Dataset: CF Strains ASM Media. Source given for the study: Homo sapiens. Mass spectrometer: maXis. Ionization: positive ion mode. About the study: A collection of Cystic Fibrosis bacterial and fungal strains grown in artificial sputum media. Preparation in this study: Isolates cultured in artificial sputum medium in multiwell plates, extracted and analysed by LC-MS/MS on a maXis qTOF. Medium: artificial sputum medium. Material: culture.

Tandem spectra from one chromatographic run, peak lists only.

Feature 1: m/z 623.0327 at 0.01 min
BEGIN PEAKS
289.947	26
290.925	23
331.950	27
351.955	27
413.983	15
457.981	18
475.994	23
477.989	67
478.984	16
540.004	100
541.005	36
558.011	24
602.036	16
623.035	96
END PEAKS

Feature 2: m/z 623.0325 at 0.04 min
BEGIN PEAKS
248.994	14
298.051	16
351.963	17
362.922	16
413.980	13
415.970	15
455.986	25
457.980	16
475.999	27
477.984	26
495.868	13
540.005	89
558.013	36
623.032	100
END PEAKS

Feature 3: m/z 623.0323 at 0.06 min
BEGIN PEAKS
291.938	13
331.952	18
351.964	17
352.958	13
393.965	27
413.973	25
455.991	26
475.994	19
477.986	42
540.005	92
541.011	14
558.013	21
559.021	14
623.034	100
END PEAKS

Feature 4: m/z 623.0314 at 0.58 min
BEGIN PEAKS
228.969	11
291.936	19
292.927	16
332.072	13
393.970	21
411.979	11
415.974	16
455.987	16
457.985	13
477.988	34
540.004	55
542.018	14
558.018	31
623.033	100
END PEAKS

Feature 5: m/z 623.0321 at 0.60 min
BEGIN PEAKS
136.060	14
269.940	15
289.938	15
331.960	19
351.958	16
353.953	19
393.972	17
455.988	19
477.988	26
519.990	17
540.010	96
541.008	17
558.016	52
623.031	100
END PEAKS

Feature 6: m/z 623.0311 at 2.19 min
BEGIN PEAKS
208.969	11
267.949	12
311.954	12
353.935	12
393.968	15
444.764	11
455.990	17
457.975	16
475.994	12
477.984	29
536.074	13
540.007	57
558.008	33
623.032	100
END PEAKS

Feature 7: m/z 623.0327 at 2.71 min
BEGIN PEAKS
329.868	12
349.972	14
351.958	17
373.966	14
395.958	17
457.990	14
476.004	21
477.992	39
478.995	15
540.006	100
541.014	20
558.019	23
561.952	12
623.033	65
END PEAKS

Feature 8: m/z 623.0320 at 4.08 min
BEGIN PEAKS
245.931	16
256.933	16
331.957	17
333.951	15
375.015	16
393.968	17
415.968	42
455.986	20
475.998	21
477.992	41
540.005	91
541.016	20
558.013	34
623.033	100
END PEAKS

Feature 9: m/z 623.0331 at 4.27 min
BEGIN PEAKS
119.071	13
291.935	13
331.947	31
333.945	18
390.884	14
413.981	19
414.982	16
415.968	14
455.983	30
477.992	33
478.972	14
540.004	54
558.015	27
623.029	100
END PEAKS

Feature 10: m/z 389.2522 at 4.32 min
BEGIN PEAKS
116.073	12
131.001	11
138.064	13
175.946	14
206.063	12
227.135	11
228.798	12
239.027	13
246.978	13
293.944	13
316.022	11
343.041	15
387.195	12
389.251	100
END PEAKS

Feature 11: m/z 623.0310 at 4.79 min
BEGIN PEAKS
243.948	30
247.926	34
269.028	35
271.943	28
289.945	41
309.953	34
326.185	28
393.199	31
446.527	40
475.989	33
477.977	67
540.002	100
558.020	46
623.032	97
END PEAKS

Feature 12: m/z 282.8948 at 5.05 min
BEGIN PEAKS
101.947	15
117.056	14
152.937	17
159.068	14
159.089	13
160.079	18
167.064	19
172.075	100
184.084	15
202.085	24
225.040	16
237.025	16
268.169	25
269.170	14
END PEAKS

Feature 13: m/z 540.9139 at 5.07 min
BEGIN PEAKS
153.002	17
210.067	22
274.032	23
352.948	82
353.953	14
354.947	69
355.948	16
379.033	100
380.036	29
381.032	73
382.040	12
444.928	19
538.912	16
540.911	43
END PEAKS

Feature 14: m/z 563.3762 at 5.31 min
BEGIN PEAKS
164.921	10
175.082	14
228.921	12
233.169	12
240.995	10
257.003	10
302.052	9
324.209	15
368.919	11
386.452	12
395.074	12
495.010	9
505.306	10
563.376	100
END PEAKS

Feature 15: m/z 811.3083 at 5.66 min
BEGIN PEAKS
120.082	5
197.935	5
261.924	5
280.909	7
340.278	6
409.165	9
410.164	6
425.135	100
426.140	34
426.982	6
427.137	22
548.052	5
684.011	5
793.009	5
END PEAKS

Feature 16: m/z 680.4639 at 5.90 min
BEGIN PEAKS
115.035	23
225.189	24
255.196	23
269.957	26
280.956	24
299.924	22
306.745	28
342.831	32
343.037	24
387.179	28
522.842	25
557.070	27
634.832	30
680.467	100
END PEAKS

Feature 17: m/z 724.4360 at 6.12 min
BEGIN PEAKS
234.927	5
237.043	6
298.164	6
308.229	6
311.306	10
314.170	5
353.135	6
395.773	6
437.196	100
438.197	19
439.202	11
519.112	6
579.521	5
664.992	6
END PEAKS

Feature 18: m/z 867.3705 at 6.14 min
BEGIN PEAKS
174.888	11
233.081	12
308.774	11
437.198	28
437.281	14
452.765	9
452.955	11
453.169	100
454.168	38
455.158	16
456.180	10
597.041	10
675.031	10
739.018	12
END PEAKS

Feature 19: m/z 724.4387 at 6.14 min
BEGIN PEAKS
185.074	13
208.208	12
242.052	12
265.258	11
275.152	11
310.232	13
311.192	12
311.305	20
314.215	13
437.194	100
438.198	19
453.154	12
491.117	13
721.234	13
END PEAKS

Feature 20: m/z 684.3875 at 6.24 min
BEGIN PEAKS
152.009	12
159.092	13
270.186	100
271.186	13
272.203	91
273.209	33
274.211	12
291.159	12
292.157	12
357.144	13
383.255	12
443.017	13
516.864	12
579.253	10
END PEAKS

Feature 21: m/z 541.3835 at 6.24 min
BEGIN PEAKS
129.100	2
204.192	2
236.159	3
249.927	2
270.185	73
271.188	11
271.785	4
272.202	100
273.205	13
END PEAKS

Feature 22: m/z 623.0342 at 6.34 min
BEGIN PEAKS
134.004	13
278.867	16
289.953	16
351.962	17
393.977	16
455.985	17
475.993	30
477.989	26
493.322	14
495.993	18
540.003	100
558.013	17
559.012	14
623.031	58
END PEAKS

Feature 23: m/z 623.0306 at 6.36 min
BEGIN PEAKS
80.054	22
224.980	20
331.955	19
355.294	19
363.880	20
412.001	23
413.976	26
415.971	38
455.986	27
475.999	44
477.986	38
540.003	100
558.017	39
623.031	95
END PEAKS

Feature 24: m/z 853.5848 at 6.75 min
BEGIN PEAKS
88.064	16
117.092	16
159.142	10
175.124	13
296.985	10
309.047	15
314.363	15
331.100	10
400.202	12
497.170	10
533.004	12
577.570	11
636.395	12
853.585	100
END PEAKS

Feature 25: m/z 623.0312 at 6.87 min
BEGIN PEAKS
247.931	25
266.931	23
310.993	20
356.937	20
415.972	35
455.983	26
471.028	24
475.983	39
477.995	29
540.008	100
558.009	51
558.039	30
621.419	28
623.028	72
END PEAKS

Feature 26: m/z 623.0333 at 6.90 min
BEGIN PEAKS
193.049	27
310.310	35
310.997	24
327.335	72
328.339	30
390.009	25
392.983	28
415.977	32
457.430	25
477.988	49
540.007	100
541.004	36
595.111	27
623.033	59
END PEAKS

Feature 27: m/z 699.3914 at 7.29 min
BEGIN PEAKS
120.964	8
162.155	9
184.072	22
211.142	8
315.105	36
316.109	16
318.118	9
407.278	35
408.276	28
409.283	8
431.082	8
503.246	29
553.336	23
699.388	100
END PEAKS

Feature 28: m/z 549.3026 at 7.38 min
BEGIN PEAKS
88.126	8
104.992	9
139.145	8
153.090	10
165.831	9
233.113	21
242.287	10
279.233	8
290.946	8
379.172	100
380.173	39
418.319	8
547.372	9
549.296	13
END PEAKS

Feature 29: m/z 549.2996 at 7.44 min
BEGIN PEAKS
84.079	7
104.993	17
113.094	8
149.018	17
175.045	7
215.103	9
233.111	19
319.223	10
379.102	7
379.172	100
379.253	9
380.173	21
381.173	14
512.044	7
END PEAKS

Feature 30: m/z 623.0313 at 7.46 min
BEGIN PEAKS
245.933	17
272.967	16
291.938	22
331.953	23
393.973	35
394.971	27
413.971	28
455.976	18
457.984	19
475.996	29
540.009	47
558.013	20
621.433	20
623.029	100
END PEAKS

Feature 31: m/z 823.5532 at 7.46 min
BEGIN PEAKS
184.080	13
227.177	11
256.958	12
274.961	13
287.966	18
341.261	23
458.029	13
524.007	12
527.192	15
527.321	100
528.323	25
529.309	27
545.347	11
551.497	13
END PEAKS

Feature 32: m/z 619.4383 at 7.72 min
BEGIN PEAKS
133.096	18
204.059	16
270.977	14
289.912	16
351.951	19
394.982	14
415.983	25
475.990	20
477.988	19
540.007	42
558.015	14
610.910	16
617.176	16
619.437	100
END PEAKS

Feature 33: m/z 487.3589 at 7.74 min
BEGIN PEAKS
199.024	17
201.167	16
213.101	15
242.844	15
249.073	21
276.129	20
317.204	14
320.843	14
359.235	13
371.159	16
399.300	14
424.119	22
445.275	14
487.360	100
END PEAKS

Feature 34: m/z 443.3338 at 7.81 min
BEGIN PEAKS
117.069	11
154.129	10
180.091	12
202.104	10
205.014	9
236.095	11
264.834	9
283.265	14
340.329	9
342.341	11
360.227	10
440.402	10
441.404	10
443.335	100
END PEAKS

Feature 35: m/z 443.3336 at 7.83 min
BEGIN PEAKS
147.115	9
172.955	9
187.072	10
209.901	8
242.166	8
283.265	19
301.279	6
341.206	8
341.331	13
373.192	9
440.435	8
441.321	8
441.813	7
443.332	100
END PEAKS

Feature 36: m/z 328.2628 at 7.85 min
BEGIN PEAKS
132.080	4
159.069	52
160.072	7
172.078	11
173.085	8
183.072	4
184.076	17
185.081	10
186.095	8
187.099	4
198.095	6
200.111	4
326.247	37
328.262	100
END PEAKS

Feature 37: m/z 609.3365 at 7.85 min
BEGIN PEAKS
95.082	7
120.021	8
136.039	7
142.900	8
167.003	11
251.154	10
268.300	8
279.212	7
280.090	9
311.257	7
316.782	10
351.259	13
359.258	9
609.339	100
END PEAKS

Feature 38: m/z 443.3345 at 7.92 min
BEGIN PEAKS
87.046	8
142.938	10
226.043	6
233.111	7
243.287	7
268.017	8
283.263	5
311.287	10
340.325	7
341.323	5
418.123	6
423.861	7
440.940	8
443.330	100
END PEAKS

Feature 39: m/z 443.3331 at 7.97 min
BEGIN PEAKS
127.996	10
172.008	8
173.044	10
173.131	9
179.042	12
182.952	13
196.054	9
202.107	12
239.104	9
261.130	10
262.249	13
299.133	8
331.230	9
443.332	100
END PEAKS

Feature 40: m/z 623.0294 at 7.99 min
BEGIN PEAKS
263.090	39
264.094	32
290.013	37
290.935	53
298.971	35
317.377	32
321.232	32
331.977	34
476.023	40
477.989	82
498.492	34
540.000	62
558.007	42
623.032	100
END PEAKS

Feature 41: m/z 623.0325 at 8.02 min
BEGIN PEAKS
97.065	23
160.985	23
264.263	51
265.266	23
267.077	28
269.935	35
290.925	43
351.963	23
455.991	27
475.988	30
477.995	48
558.021	24
621.417	47
623.029	100
END PEAKS

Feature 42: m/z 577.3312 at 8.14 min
BEGIN PEAKS
104.993	10
129.055	8
135.014	9
215.108	11
233.116	9
261.145	10
379.170	100
380.171	25
399.233	7
407.200	32
408.208	11
440.218	7
575.416	8
577.338	9
END PEAKS

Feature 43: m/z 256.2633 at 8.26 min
BEGIN PEAKS
83.090	13
130.062	16
146.060	12
147.066	12
158.058	13
170.059	26
175.061	59
186.057	100
187.065	16
188.072	12
189.078	15
198.052	17
200.074	13
202.087	12
END PEAKS

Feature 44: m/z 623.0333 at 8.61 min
BEGIN PEAKS
125.991	50
179.032	51
245.980	52
250.962	45
264.266	68
328.029	42
351.963	45
393.965	66
475.997	82
477.991	76
540.008	77
558.022	52
613.681	46
623.035	100
END PEAKS

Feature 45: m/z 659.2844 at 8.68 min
BEGIN PEAKS
246.145	10
260.164	25
274.137	12
275.185	11
369.373	11
373.038	12
455.297	10
497.955	10
527.182	11
551.318	11
582.242	18
583.234	11
657.192	11
659.282	100
END PEAKS

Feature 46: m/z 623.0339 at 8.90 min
BEGIN PEAKS
125.993	25
264.269	61
351.962	24
422.300	24
455.989	27
476.466	23
477.986	34
478.986	29
540.007	28
558.014	32
559.011	28
593.385	22
620.826	22
623.030	100
END PEAKS

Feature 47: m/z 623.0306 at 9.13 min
BEGIN PEAKS
115.088	29
184.077	33
212.116	29
264.268	79
269.203	27
290.942	29
356.366	28
362.259	27
395.278	26
433.334	31
483.358	26
540.006	63
558.015	66
623.029	100
END PEAKS

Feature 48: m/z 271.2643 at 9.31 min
BEGIN PEAKS
118.069	11
119.054	14
119.945	13
130.071	12
147.065	18
149.073	12
150.057	13
156.841	12
172.078	12
175.062	100
188.073	26
188.110	12
214.104	13
224.069	11
END PEAKS

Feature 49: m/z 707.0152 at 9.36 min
BEGIN PEAKS
117.093	14
118.095	15
155.011	14
184.074	100
185.080	12
199.128	17
204.149	32
221.082	17
234.184	19
235.192	13
520.508	13
551.328	12
563.506	33
564.497	13
END PEAKS

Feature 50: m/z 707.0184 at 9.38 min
BEGIN PEAKS
108.086	10
115.077	9
117.091	16
124.998	10
137.105	22
146.116	11
175.134	23
177.111	10
184.073	100
185.075	22
293.171	11
563.497	17
564.503	12
564.555	11
END PEAKS

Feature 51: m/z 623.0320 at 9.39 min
BEGIN PEAKS
87.043	28
140.966	28
178.131	30
264.272	100
265.273	56
269.242	30
332.980	29
346.318	25
351.968	28
413.971	37
446.140	27
477.997	32
540.009	29
623.031	98
END PEAKS

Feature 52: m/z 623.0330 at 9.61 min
BEGIN PEAKS
157.122	25
181.120	24
203.134	26
264.267	74
475.998	54
477.990	36
540.005	55
558.021	34
559.047	24
584.629	25
604.599	28
620.352	28
620.442	27
623.037	100
END PEAKS

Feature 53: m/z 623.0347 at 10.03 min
BEGIN PEAKS
172.045	16
175.138	15
252.129	15
260.158	15
264.271	100
265.269	21
282.274	34
331.947	18
333.949	16
455.978	15
477.992	22
540.010	46
558.018	20
623.032	49
END PEAKS

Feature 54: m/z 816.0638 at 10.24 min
BEGIN PEAKS
101.096	30
183.188	21
184.075	100
186.123	44
203.134	19
244.167	47
302.205	29
616.593	23
617.513	25
617.608	22
634.615	52
796.667	22
797.659	22
816.065	60
END PEAKS

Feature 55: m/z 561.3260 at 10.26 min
BEGIN PEAKS
177.126	9
219.103	10
281.291	14
282.277	100
299.304	31
309.329	27
309.735	8
310.310	84
327.338	38
513.340	11
515.316	22
559.381	43
559.515	28
561.328	26
END PEAKS

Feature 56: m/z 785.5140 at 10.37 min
BEGIN PEAKS
87.046	36
115.075	25
117.092	20
157.121	21
184.073	100
200.123	53
203.128	31
229.145	32
258.165	30
261.170	23
617.510	46
782.564	21
783.573	23
785.508	41
END PEAKS

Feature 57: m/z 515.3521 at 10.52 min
BEGIN PEAKS
224.786	14
245.229	11
257.272	14
260.174	13
274.190	14
283.266	13
308.823	12
325.815	11
354.833	14
381.798	13
470.367	11
513.349	14
513.524	13
515.350	100
END PEAKS

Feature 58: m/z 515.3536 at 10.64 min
BEGIN PEAKS
164.148	15
238.183	12
243.172	13
256.280	13
263.958	17
269.203	15
292.238	15
326.313	14
330.814	14
408.769	14
415.805	14
458.420	13
513.534	13
515.353	100
END PEAKS

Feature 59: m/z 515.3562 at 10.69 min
BEGIN PEAKS
192.152	16
210.143	14
219.148	14
267.803	15
276.149	15
283.261	12
318.792	11
322.276	11
336.202	12
343.089	15
359.194	13
469.351	12
513.514	12
515.359	100
END PEAKS

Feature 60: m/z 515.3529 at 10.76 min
BEGIN PEAKS
170.221	17
201.867	17
209.884	13
213.107	13
215.135	14
256.264	14
266.775	14
284.264	13
285.808	13
379.815	15
457.332	25
469.331	19
470.355	14
515.350	100
END PEAKS

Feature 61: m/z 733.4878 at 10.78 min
BEGIN PEAKS
87.048	16
89.898	14
100.085	14
115.074	13
157.122	26
177.121	14
184.073	100
185.070	19
233.172	20
591.539	15
617.509	25
618.510	30
619.524	17
733.487	21
END PEAKS

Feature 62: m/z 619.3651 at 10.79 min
BEGIN PEAKS
193.117	28
233.181	28
264.268	55
267.252	34
268.261	31
275.141	27
331.971	28
336.952	29
353.987	32
459.203	28
475.994	30
558.020	27
573.363	30
619.365	100
END PEAKS

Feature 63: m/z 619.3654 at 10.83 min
BEGIN PEAKS
244.186	17
264.265	53
282.279	19
353.355	18
370.362	17
393.969	17
413.980	26
415.970	31
452.992	16
457.981	17
540.007	31
540.061	19
574.187	19
619.366	100
END PEAKS

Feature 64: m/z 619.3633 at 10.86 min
BEGIN PEAKS
131.040	30
132.979	24
163.011	28
242.292	26
251.194	24
264.269	27
334.319	23
363.304	25
392.398	23
539.998	27
558.017	27
617.420	35
617.574	24
619.362	100
END PEAKS

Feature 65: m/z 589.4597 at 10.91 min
BEGIN PEAKS
80.953	13
111.120	10
120.016	9
123.113	9
227.026	9
258.828	10
264.279	19
305.794	10
310.312	32
320.301	9
332.239	9
401.352	11
409.267	10
587.547	100
END PEAKS

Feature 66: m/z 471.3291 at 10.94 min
BEGIN PEAKS
143.869	12
181.098	6
181.958	14
190.903	17
205.806	12
301.140	10
369.235	12
383.122	9
399.185	12
427.248	8
469.315	9
469.389	6
471.326	100
END PEAKS

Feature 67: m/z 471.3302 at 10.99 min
BEGIN PEAKS
123.010	13
124.090	13
131.068	11
140.084	13
149.133	16
151.077	13
188.063	12
313.145	11
315.185	11
383.123	17
419.367	11
469.286	12
469.372	12
471.332	100
END PEAKS

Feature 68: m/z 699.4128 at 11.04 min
BEGIN PEAKS
87.043	11
149.043	9
171.138	10
185.136	13
278.107	10
295.192	9
304.981	10
311.234	11
341.187	9
433.239	10
535.590	9
643.523	23
657.956	10
699.413	100
END PEAKS

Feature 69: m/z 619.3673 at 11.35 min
BEGIN PEAKS
185.959	23
262.255	30
264.262	23
268.933	24
329.969	26
393.988	29
405.150	23
415.970	28
437.475	24
540.014	37
558.014	33
616.586	29
617.570	35
619.366	100
END PEAKS

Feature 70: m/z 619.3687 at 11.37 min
BEGIN PEAKS
158.979	25
262.250	45
264.266	36
272.928	26
275.152	29
347.233	31
357.137	27
362.290	25
400.080	26
433.998	27
457.294	33
515.317	40
558.019	38
619.362	100
END PEAKS

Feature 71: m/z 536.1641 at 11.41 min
BEGIN PEAKS
167.055	29
254.246	28
256.264	20
262.253	22
264.269	58
265.268	20
281.051	46
281.300	21
282.281	100
283.045	23
299.062	51
300.068	24
344.971	21
533.336	23
END PEAKS

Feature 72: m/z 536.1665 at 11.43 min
BEGIN PEAKS
149.045	41
167.057	14
225.037	15
239.092	17
264.269	30
281.050	32
281.291	29
282.280	100
283.279	18
299.061	56
344.972	15
361.036	16
367.999	14
415.035	13
END PEAKS

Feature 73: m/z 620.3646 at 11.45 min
BEGIN PEAKS
250.254	45
262.256	85
264.094	47
264.268	52
280.268	52
282.143	48
452.757	48
460.347	54
462.935	44
562.348	53
573.396	48
592.437	69
617.416	45
618.592	100
END PEAKS

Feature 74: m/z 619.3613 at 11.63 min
BEGIN PEAKS
117.092	28
118.097	25
161.070	26
175.134	27
211.201	28
262.262	31
292.928	29
403.225	33
477.989	34
540.003	60
552.442	27
584.381	28
617.387	29
619.366	100
END PEAKS

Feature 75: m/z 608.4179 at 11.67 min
BEGIN PEAKS
87.046	10
88.047	10
169.159	9
243.119	10
309.329	12
342.245	10
348.978	9
468.312	10
507.456	9
588.874	12
605.387	13
605.438	10
605.565	10
608.418	100
END PEAKS

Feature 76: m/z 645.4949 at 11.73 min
BEGIN PEAKS
117.060	11
157.126	13
177.110	20
235.070	13
262.249	22
264.303	15
277.282	11
372.163	12
378.297	11
438.239	13
586.438	12
608.417	100
643.384	14
643.914	13
END PEAKS

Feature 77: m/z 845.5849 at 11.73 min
BEGIN PEAKS
78.110	13
87.045	11
145.090	10
173.151	14
184.085	11
255.053	11
258.148	13
260.165	100
260.205	12
261.173	24
264.268	11
620.939	11
645.524	12
780.540	12
END PEAKS

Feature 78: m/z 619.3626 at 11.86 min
BEGIN PEAKS
167.998	13
233.147	16
263.022	18
270.989	17
329.059	13
331.950	14
341.216	17
482.921	15
540.002	16
540.071	17
573.366	13
581.388	13
617.399	13
619.366	100
END PEAKS

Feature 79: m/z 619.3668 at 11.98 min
BEGIN PEAKS
87.043	27
174.037	25
234.177	26
236.973	29
290.001	27
310.016	26
389.240	29
396.974	24
413.982	29
457.272	30
573.360	42
616.581	38
617.451	24
619.370	100
END PEAKS

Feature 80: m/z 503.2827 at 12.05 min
BEGIN PEAKS
100.089	17
135.000	12
144.076	12
175.064	9
222.192	9
260.138	9
339.079	10
339.108	10
363.338	9
453.289	9
457.274	34
460.282	11
501.338	11
503.280	100
END PEAKS

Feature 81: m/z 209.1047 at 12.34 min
BEGIN PEAKS
105.071	11
106.062	7
107.061	8
109.039	12
124.086	21
150.067	100
151.071	13
164.107	7
166.105	7
168.070	21
169.072	11
182.087	9
END PEAKS

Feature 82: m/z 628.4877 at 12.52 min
BEGIN PEAKS
133.044	10
191.027	9
216.922	8
268.821	9
270.980	8
294.281	8
298.295	8
355.068	8
560.161	8
560.501	100
561.498	28
562.506	8
563.499	8
582.483	9
END PEAKS

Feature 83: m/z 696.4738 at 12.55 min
BEGIN PEAKS
358.180	12
368.826	11
423.349	10
446.970	11
535.319	13
560.499	100
561.498	57
562.509	17
563.520	21
564.728	13
655.002	12
661.586	11
679.597	10
694.628	11
END PEAKS

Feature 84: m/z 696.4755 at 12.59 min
BEGIN PEAKS
173.139	12
227.228	15
254.152	15
261.166	16
306.212	13
494.210	14
538.591	13
560.498	100
560.604	29
561.504	45
599.516	15
649.430	15
693.465	12
694.626	18
END PEAKS

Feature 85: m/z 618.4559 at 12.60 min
BEGIN PEAKS
80.949	31
151.118	16
230.243	15
264.268	15
268.971	22
311.950	15
323.207	15
460.017	16
560.500	100
561.505	30
562.510	23
573.356	21
615.398	15
615.586	61
END PEAKS

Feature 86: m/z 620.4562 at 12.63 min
BEGIN PEAKS
122.068	13
266.275	13
311.301	15
404.152	14
419.802	14
453.127	14
455.995	18
457.981	17
512.277	16
540.001	13
554.969	13
560.506	100
561.496	29
618.604	28
END PEAKS

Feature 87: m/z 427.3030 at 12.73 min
BEGIN PEAKS
82.073	14
101.062	26
107.078	15
107.943	12
155.029	10
224.998	10
256.124	14
311.290	10
323.244	12
371.244	11
401.285	10
425.295	17
425.476	10
427.302	100
END PEAKS

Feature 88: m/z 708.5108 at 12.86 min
BEGIN PEAKS
127.077	7
440.218	7
495.266	47
496.271	27
551.329	71
552.334	35
553.338	9
607.389	100
608.392	42
609.395	13
663.454	71
663.528	10
663.839	8
664.459	36
END PEAKS

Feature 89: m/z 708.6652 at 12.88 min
BEGIN PEAKS
379.296	7
439.294	10
495.373	42
496.378	18
551.450	70
552.453	28
553.464	11
607.523	100
608.527	29
609.530	23
663.598	73
664.603	22
665.604	14
705.595	9
END PEAKS

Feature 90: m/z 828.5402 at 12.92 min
BEGIN PEAKS
124.089	20
125.073	11
150.076	12
164.093	11
164.114	13
165.115	20
166.097	100
167.105	11
242.927	11
253.091	11
325.336	12
686.548	10
810.679	16
824.553	14
END PEAKS

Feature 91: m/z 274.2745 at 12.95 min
BEGIN PEAKS
119.078	17
143.074	18
146.061	14
146.968	12
159.072	14
175.063	100
176.072	19
186.057	20
201.074	14
230.137	13
244.091	14
256.137	14
272.207	12
274.271	24
END PEAKS
